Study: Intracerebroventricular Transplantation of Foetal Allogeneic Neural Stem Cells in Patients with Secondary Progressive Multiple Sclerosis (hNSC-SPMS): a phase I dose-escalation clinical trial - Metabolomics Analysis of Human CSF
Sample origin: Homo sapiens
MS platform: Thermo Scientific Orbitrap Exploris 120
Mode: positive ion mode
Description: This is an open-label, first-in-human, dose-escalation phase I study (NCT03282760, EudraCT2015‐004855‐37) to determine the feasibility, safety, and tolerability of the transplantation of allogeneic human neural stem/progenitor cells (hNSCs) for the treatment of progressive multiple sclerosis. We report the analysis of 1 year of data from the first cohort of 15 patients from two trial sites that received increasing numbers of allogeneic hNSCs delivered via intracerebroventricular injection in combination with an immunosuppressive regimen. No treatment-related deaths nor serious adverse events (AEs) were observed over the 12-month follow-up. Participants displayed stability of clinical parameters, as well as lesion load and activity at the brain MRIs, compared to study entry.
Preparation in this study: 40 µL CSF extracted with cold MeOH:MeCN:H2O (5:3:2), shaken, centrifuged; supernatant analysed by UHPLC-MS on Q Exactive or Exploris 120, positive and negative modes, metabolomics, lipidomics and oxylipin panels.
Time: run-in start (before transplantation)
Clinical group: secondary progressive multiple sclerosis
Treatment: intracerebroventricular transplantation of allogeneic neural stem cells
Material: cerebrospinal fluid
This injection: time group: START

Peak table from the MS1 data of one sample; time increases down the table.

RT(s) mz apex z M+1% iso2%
166 785.1467 2.0e5 1 68 58
166 879.2853 1.7e5 - - -
166 799.1626 8.4e4 1 50 61
166 658.5108 8.1e4 1 44 -
166 780.1911 7.3e4 - - -
166 364.9308 4.0e4 - - -
166 297.2400 4.6e5 1 16 -
166 663.4661 1.4e5 1 34 -
166 113.0711 7.2e5 - - -
166 403.2327 7.0e5 - - -
166 124.0871 4.3e5 - - -
166 83.0605 4.1e5 - - -
166 876.2673 2.3e5 1 70 -
166 329.1596 1.0e5 - - -
166 667.1769 1.0e5 - - -
166 165.1134 8.4e4 - - -
166 229.1410 7.1e4 - - -
166 125.0711 6.0e4 - - -
166 84.0445 4.1e4 - - -
166 872.1815 2.7e5 1 84 53
166 878.2853 2.4e5 - - -
166 880.2846 1.5e5 1 49 28
166 100.0759 7.9e4 - - -
166 616.1224 7.1e4 - - -
166 507.0947 5.9e4 - - -
166 122.0965 5.1e4 - - -
166 727.1430 4.0e4 - - -
167 702.2140 5.6e5 1 67 44
167 247.1666 3.4e5 - - -
167 427.2456 1.8e5 - - -
167 614.4842 1.8e5 1 36 -
167 841.1814 5.4e4 1 53 -
167 672.1670 4.8e4 - - -
167 727.1228 4.0e4 - - -
167 721.1852 4.9e5 1 59 37
167 716.2297 3.9e5 1 60 41
167 570.4579 2.2e5 1 40 -
167 668.1777 6.6e4 - - -
167 308.0257 6.3e4 - - -
167 840.1812 5.9e4 - - -
167 595.1556 4.8e4 - - -
167 877.1890 5.4e5 1 83 64
167 629.0983 2.4e5 1 53 -
167 565.0823 2.2e5 1 50 27
167 447.1847 1.5e5 - - -
167 583.0930 1.3e5 1 36 -
167 561.1115 8.9e4 - - -
167 651.0801 7.4e4 - - -
167 467.1744 5.0e4 - - -
167 83.0605 7.6e5 - - -
167 124.0871 7.6e5 - - -
167 575.4134 6.6e5 1 33 6
167 113.0711 6.6e5 - - -
167 540.1243 4.2e5 1 40 26
167 469.3137 3.8e5 1 22 -
167 523.0975 3.3e5 1 46 28
167 87.0918 2.2e5 - - -
167 593.1581 1.2e5 - - -
167 923.1945 1.0e5 1 91 56
167 697.0757 9.0e4 - - -
167 549.0726 6.5e4 - - -
167 597.2018 5.5e4 - - -
167 82.0526 5.2e4 - - -
167 101.1075 4.8e4 - - -
167 615.0650 4.6e4 - - -
168 619.4396 3.3e5 1 38 9
168 613.0672 1.5e5 - - -
168 762.5915 7.1e4 - - -
168 768.5882 4.2e4 - - -
168 669.1753 4.0e4 - - -
168 782.5676 7.6e5 1 42 10
168 446.1197 6.8e5 - - -
168 135.0030 6.5e5 - - -
168 566.8889 5.6e5 1 11 4
168 270.9777 4.9e5 - - -
168 876.5705 2.9e5 1 56 20
168 834.5991 2.8e5 1 48 18
168 73.0465 2.2e5 - - -
168 850.5550 1.9e5 1 45 -
168 553.1005 1.7e5 1 37 -
168 420.8851 1.5e5 - - -
168 474.9400 1.2e5 - - -
168 406.9526 9.8e4 - - -
168 448.1173 9.6e4 - - -
168 343.1315 7.9e4 - - -
168 818.6038 7.7e4 1 53 -
168 833.6514 5.8e4 1 53 -
168 300.0552 5.7e4 - - -
168 422.8821 5.4e4 - - -
168 766.5724 5.3e4 - - -
168 147.0642 5.2e4 - - -
168 813.6846 5.2e4 1 60 -
168 243.9417 5.1e4 - - -
168 807.6356 5.0e4 - - -
168 794.6051 4.0e4 - - -
168 836.6707 3.9e4 - - -
168 114.0735 7.1e5 - - -
168 401.0755 6.3e5 1 20 19
168 415.0369 5.9e5 1 23 15
168 391.0912 5.0e5 1 20 21
